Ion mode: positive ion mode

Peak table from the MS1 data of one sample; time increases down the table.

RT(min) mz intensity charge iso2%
0.10 211.431 7.1e0 - -
0.12 117.932 1.9e1 - -
0.12 444.763 9.1e0 - -
0.14 243.892 5.1e0 - -
0.17 147.955 1.9e1 - -
0.17 161.972 1.1e1 - -
0.17 256.857 9.1e0 - -
0.19 432.742 4.1e0 - -
0.20 298.864 1.4e1 - -
0.22 159.970 7.1e0 - -
0.22 421.889 6.1e0 - -
0.24 299.079 6.1e0 - -
0.26 236.941 8.1e0 - -
0.26 223.986 7.1e0 - -
0.26 464.757 4.1e0 - -
0.27 128.950 2.1e1 - -
0.27 155.963 5.1e0 - -
0.29 379.829 9.1e0 - -
0.31 116.952 1.0e1 - -
0.36 144.988 1.4e1 - -
0.37 300.864 1.0e1 - -
0.39 163.965 7.3e0 - -
0.39 418.762 7.1e0 - -
0.39 411.770 7.1e0 - -
0.39 135.969 6.1e0 - -
0.41 408.771 5.1e0 - -
0.42 306.897 8.1e0 - -
0.44 103.965 1.2e1 - -
0.46 113.940 1.2e1 - -
0.46 382.838 1.0e1 - -
0.46 479.723 6.3e0 - -
0.46 293.885 6.1e0 - -
0.48 147.954 1.8e1 - -
0.48 379.838 5.1e0 - -
0.49 236.931 1.3e1 - -
0.49 149.949 1.0e1 - -
0.49 482.730 8.1e0 - -
0.49 282.061 7.2e0 - -
0.49 243.895 6.7e0 - -
0.51 405.745 1.1e1 - -
0.53 223.060 9.7e0 - -
0.53 112.956 7.5e0 - -
0.53 437.746 7.1e0 - -
0.54 261.867 4.5e0 - -
0.56 159.967 1.0e1 - -
0.56 100.013 7.2e0 - -
0.56 264.900 3.8e0 - -
0.56 101.096 3.0e0 - -
0.58 138.978 1.9e1 - -
0.58 128.954 1.6e1 - -
0.58 100.957 1.1e1 - -
0.58 495.753 5.1e0 - -
0.59 116.955 1.2e1 - -
0.59 223.992 7.1e0 - -
0.61 137.965 2.0e1 - -
0.63 110.976 1.0e1 - -
0.95 372.931 2.1e1 - -
0.95 369.938 1.5e1 - -
0.97 106.049 1.7e1 - -
0.99 263.015 2.1e1 - -
0.99 131.128 1.2e1 - -
1.00 314.978 1.3e1 - -
1.04 148.057 1.3e1 - -
1.04 133.060 9.7e0 - -
1.05 172.980 2.0e1 - -
1.05 126.974 1.8e1 - -
1.05 236.955 1.1e1 - -
1.05 184.072 1.0e1 - -
1.07 297.986 1.1e1 - -
1.07 130.964 5.1e0 - -
1.10 195.931 2.0e1 - -
1.10 106.047 7.1e0 - -
1.10 108.961 6.5e0 - -
1.12 154.969 1.0e1 - -
1.12 113.965 8.1e0 - -
1.12 100.507 7.1e0 - -
1.12 251.986 4.1e0 - -
1.17 281.044 1.5e1 - -
1.17 298.077 1.2e1 - -
1.17 113.068 7.1e0 - -
1.19 133.056 1.4e1 - -
1.19 106.051 9.1e0 - -
1.21 172.976 9.5e0 - -
1.22 130.968 8.7e0 - -
1.24 148.067 1.9e1 - -
1.24 342.135 1.1e1 - -
1.26 160.948 2.1e1 - -
1.26 382.836 8.1e0 - -
1.29 422.840 5.1e0 - -
1.31 137.962 1.0e1 - -
1.31 102.970 4.1e0 - -
1.33 133.976 7.1e0 - -
1.34 163.972 6.3e0 - -
1.36 128.951 2.1e1 - -
1.38 117.958 2.1e1 - -
1.39 201.974 2.0e1 - -
1.39 146.955 8.2e0 - -
1.39 385.841 8.1e0 - -
1.41 144.958 1.3e1 - -
1.43 150.057 1.4e1 - -
1.45 103.959 1.8e1 - -
1.45 178.991 7.5e0 - -
1.46 182.963 1.9e1 - -
1.46 131.947 1.0e1 - -
1.46 100.010 5.1e0 - -
1.46 427.149 3.0e0 - -
1.48 153.126 7.1e0 - -
1.50 137.047 1.8e1 - -
1.50 123.056 1.7e1 - -
1.50 125.962 1.3e1 - -
1.50 456.142 1.3e1 - -
1.51 322.981 1.4e1 - -
1.51 384.843 7.9e0 - -
1.51 472.772 4.1e0 - -
1.53 140.950 2.2e1 - -
1.53 137.965 1.7e1 - -
1.53 223.067 1.3e1 - -
1.53 124.036 5.1e0 - -
1.53 101.507 4.1e0 - -
1.56 161.967 1.5e1 - -
1.56 138.975 1.5e1 - -
1.58 147.954 1.9e1 - -
1.58 178.034 1.1e1 - -
1.60 189.986 8.1e0 - -
1.60 246.979 6.1e0 - -
1.62 146.063 1.3e1 - -
1.63 223.063 1.4e1 - -
1.63 355.917 1.0e1 - -
1.63 110.975 9.1e0 - -
1.65 314.018 2.0e1 - -
1.65 274.972 2.0e1 - -
1.65 200.971 1.7e1 - -
1.65 313.005 1.4e1 - -
1.65 374.873 1.0e1 - -
1.65 108.960 9.1e0 - -
1.65 132.053 6.1e0 - -
1.67 358.003 1.6e1 - -
1.67 146.960 6.1e0 - -
1.67 176.103 6.1e0 - -
1.68 318.005 1.2e1 - -
1.68 144.962 1.0e1 - -
1.68 113.941 7.1e0 - -
1.70 137.964 1.5e1 - -
1.70 102.967 6.1e0 - -
1.70 124.959 5.1e0 - -
1.72 223.068 1.4e1 - -
1.75 103.964 1.5e1 - -
1.75 380.834 8.1e0 - -
1.77 125.966 1.4e1 - -
1.77 195.917 8.1e0 - -
1.79 114.054 1.5e1 - -
1.80 161.973 8.1e0 - -
1.89 452.116 1.7e1 - -
1.90 144.964 1.1e1 - -
1.90 117.932 6.9e0 - -
1.92 128.035 9.1e0 - -
1.96 185.982 1.3e1 - -
1.97 127.039 7.1e0 - -
1.99 160.080 2.1e1 - -
1.99 100.957 9.1e0 - -
1.99 113.939 6.1e0 - -
2.01 140.949 2.1e1 - -
2.01 223.064 1.1e1 - -
2.01 309.099 1.1e1 - -
2.01 314.893 5.1e0 - -
2.02 454.143 1.1e1 - -
2.02 126.973 9.1e0 - -
2.04 135.969 1.3e1 - -
2.04 159.966 1.0e1 - -
2.06 113.964 2.2e1 - -
2.06 128.952 1.5e1 - -
2.06 374.081 1.3e1 - -
2.06 110.979 8.1e0 - -
2.06 211.437 4.1e0 - -
2.09 182.961 2.1e1 - -
2.09 100.011 1.6e1 - -
2.09 178.990 1.3e1 - -
2.11 223.987 1.2e1 - -
2.14 130.966 1.2e1 - -
2.14 108.963 8.1e0 - -
2.18 523.185 1.1e1 - -
2.19 361.004 1.7e1 - -
2.19 135.972 1.0e1 - -
2.21 144.961 1.3e1 - -
2.24 234.042 1.7e1 - -
2.24 119.958 1.1e1 - -
2.26 382.844 1.2e1 - -
2.26 124.956 9.1e0 - -
2.30 196.063 6.1e0 - -
2.31 108.959 1.1e1 - -
2.31 116.974 8.3e0 - -
2.31 102.506 7.1e0 - -
2.31 484.111 6.1e0 - -
2.35 128.950 1.6e1 - -
2.36 114.964 2.1e1 - -
2.41 100.962 1.7e1 - -
2.41 153.123 6.1e0 - -
2.45 161.971 7.1e0 - -
2.47 108.514 7.1e0 - -
2.47 157.997 5.6e0 - -
2.48 159.960 9.1e0 - -
2.50 147.952 1.7e1 - -
2.50 236.938 1.3e1 - -
2.52 135.971 1.5e1 - -
2.52 377.839 7.1e0 - -
2.53 125.964 1.8e1 - -
2.53 112.961 8.4e0 - -
2.53 109.968 6.1e0 - -
2.55 142.994 1.9e1 - -
2.55 155.966 9.1e0 - -
2.57 130.967 1.6e1 - -
2.57 307.083 1.4e1 - -
2.57 298.072 1.0e1 - -
2.60 185.983 7.1e0 - -
2.64 130.052 1.1e1 - -
2.65 102.507 8.1e0 - -
2.65 103.966 4.1e0 - -
2.67 436.134 1.2e1 - -
2.67 613.167 4.8e0 - -
2.69 111.018 1.8e1 - -
2.69 385.855 9.1e0 - -
2.70 147.949 1.5e1 - -
2.70 384.126 9.1e0 - -
2.72 117.933 1.1e1 - -
2.74 297.085 1.8e1 - -
2.74 113.938 5.1e0 - -
2.75 124.960 1.0e1 - -
2.75 211.430 5.1e0 - -
2.77 114.967 2.1e1 - -
2.77 380.836 1.2e1 - -
2.79 533.041 1.5e1 - -
2.79 100.961 1.5e1 - -
2.82 391.289 5.1e0 - -
2.84 145.051 1.7e1 - -
2.89 112.957 9.4e0 - -
2.89 102.510 6.1e0 - -
2.91 128.952 1.9e1 - -
2.91 385.834 8.1e0 - -
2.91 159.961 7.7e0 - -
2.92 149.019 3.0e0 - -
2.96 130.966 1.6e1 - -
2.96 108.962 1.3e1 - -
2.96 103.962 9.1e0 - -
2.96 250.866 7.1e0 - -
2.96 195.996 3.0e0 - -
2.98 281.048 1.1e1 - -
2.98 492.749 5.1e0 - -
2.99 161.968 1.1e1 - -
2.99 109.969 1.0e1 - -
2.99 112.016 8.6e0 - -
3.01 380.842 1.6e1 - -
3.01 153.959 9.8e0 - -
3.01 188.977 8.1e0 - -
3.03 146.965 6.1e0 - -
3.04 126.968 8.6e0 - -
3.08 142.993 2.2e1 - -
3.08 119.956 1.2e1 - -
3.08 259.864 5.1e0 - -
3.11 236.943 8.1e0 - -
3.13 108.958 1.5e1 - -
3.13 108.514 1.4e1 - -
3.13 382.847 1.2e1 - -
3.13 281.050 9.1e0 - -
3.15 135.973 1.5e1 - -
3.15 307.084 9.3e0 - -
3.15 127.036 7.3e0 - -
3.18 141.985 1.9e1 - -
3.18 178.992 1.4e1 - -
3.18 109.965 8.1e0 - -
3.18 225.077 8.1e0 - -
3.20 130.967 2.1e1 - -
3.20 118.962 1.2e1 - -
3.20 102.507 9.1e0 - -
3.20 130.049 7.1e0 - -
3.21 102.965 5.1e0 - -
3.23 182.959 2.0e1 - -
3.23 125.022 1.7e1 - -
3.25 153.962 9.1e0 - -
3.26 155.969 8.1e0 - -
3.26 187.981 7.1e0 - -
3.26 175.121 6.1e0 - -
3.28 178.989 2.1e1 - -
3.28 303.852 1.0e1 - -
3.30 147.948 1.7e1 - -
3.30 223.066 5.1e0 - -
3.32 236.989 1.9e1 - -
3.33 127.042 1.2e1 - -
3.33 144.965 1.2e1 - -
3.35 384.839 9.1e0 - -
3.42 126.967 1.2e1 - -
3.43 147.950 1.3e1 - -
3.43 159.963 1.0e1 - -
3.43 378.834 4.1e0 - -
3.45 118.965 7.1e0 - -
3.45 211.425 7.1e0 - -
3.47 303.849 9.0e0 - -
3.49 298.865 9.7e0 - -
3.49 258.851 6.1e0 - -
3.52 158.007 1.5e1 - -
3.52 116.970 9.1e0 - -
3.52 146.958 8.1e0 - -
3.52 127.970 4.1e0 - -
3.54 111.020 1.4e1 - -
3.54 380.842 1.0e1 - -
3.55 158.003 1.5e1 - -
3.55 110.975 1.3e1 - -
3.57 124.962 1.1e1 - -
3.59 187.930 1.4e1 - -
3.59 301.849 1.1e1 - -
3.60 100.959 1.7e1 - -
3.60 108.962 1.4e1 - -
3.62 128.953 2.0e1 - -
3.62 135.970 1.8e1 - -
3.62 159.963 9.8e0 - -
3.62 128.029 4.1e0 - -
3.64 119.960 1.5e1 - -
3.64 118.961 9.1e0 - -
3.66 111.016 1.9e1 - -
3.66 112.017 9.1e0 - -
3.66 155.972 8.1e0 - -
3.66 383.843 8.1e0 - -
3.66 161.969 7.9e0 - -
3.66 108.514 7.1e0 - -
3.66 187.989 4.9e0 - -
3.67 145.926 1.6e1 - -
3.67 156.105 1.1e1 - -
3.69 313.904 9.1e0 - -
3.74 158.001 1.2e1 - -
3.74 153.960 9.1e0 - -
3.84 128.953 2.0e1 - -
3.88 119.962 1.6e1 - -
3.93 334.019 1.8e1 - -
3.98 114.965 1.7e1 - -
3.98 891.150 1.6e1 - -
3.98 313.901 1.1e1 - -
4.01 182.959 2.0e1 - -
4.01 119.957 1.0e1 - -
4.01 155.965 4.9e0 - -
4.03 381.848 6.1e0 - -
4.05 114.973 1.3e1 - -
4.05 260.882 1.1e1 - -
4.05 301.847 7.1e0 - -
4.05 153.123 7.1e0 - -
4.06 100.956 1.1e1 - -
4.08 158.005 1.1e1 - -
4.08 155.970 6.1e0 - -
4.10 386.839 6.1e0 - -
4.11 142.965 8.6e0 - -
4.13 272.869 6.1e0 - -
4.13 146.057 4.1e0 - -
4.15 100.963 1.7e1 - -
4.15 787.219 1.7e1 - -
4.15 297.088 1.1e1 - -
4.17 130.967 1.5e1 - -
4.17 112.956 1.2e1 - -
4.17 153.957 9.1e0 - -
4.17 268.896 8.1e0 - -
4.18 110.978 9.1e0 - -
4.20 112.015 1.4e1 - -
4.22 185.920 8.3e0 - -
4.23 109.967 9.1e0 - -
4.25 223.990 1.2e1 - -
4.27 176.965 1.1e1 - -
4.27 156.965 1.1e1 - -
4.28 129.054 1.7e1 - -
4.28 161.970 8.1e0 - -
4.30 708.200 1.2e1 - -
4.30 109.970 9.9e0 - -
4.34 153.959 1.0e1 - -
4.35 159.964 1.1e1 - -
4.35 116.963 1.0e1 - -
4.37 147.957 1.4e1 - -
4.37 185.988 1.1e1 - -
4.39 380.845 1.1e1 - -
4.39 149.028 7.1e0 - -
4.40 108.961 1.8e1 - -
4.42 178.987 1.5e1 - -
4.42 281.051 1.1e1 - -
4.42 149.933 9.1e0 - -
4.44 130.970 2.1e1 - -
4.44 157.998 9.7e0 - -
4.45 142.993 2.0e1 - -
4.45 260.893 8.1e0 - -
4.47 124.960 1.2e1 - -
4.52 596.173 1.3e1 - -
4.52 108.513 1.1e1 - -
4.54 144.969 1.6e1 - -
4.57 178.992 2.0e1 - -
4.57 109.966 1.0e1 - -
4.57 109.100 8.1e0 - -
4.61 528.271 2.1e1 - -
4.61 113.938 1.0e1 - -
4.62 119.961 1.4e1 - -
4.64 142.958 1.4e1 - -
4.64 611.159 1.3e1 - -
4.66 572.258 1.6e1 - -
4.68 159.969 1.2e1 - -
4.68 258.863 7.1e0 - -
4.69 290.082 1.9e1 - -
4.71 128.952 1.9e1 - -
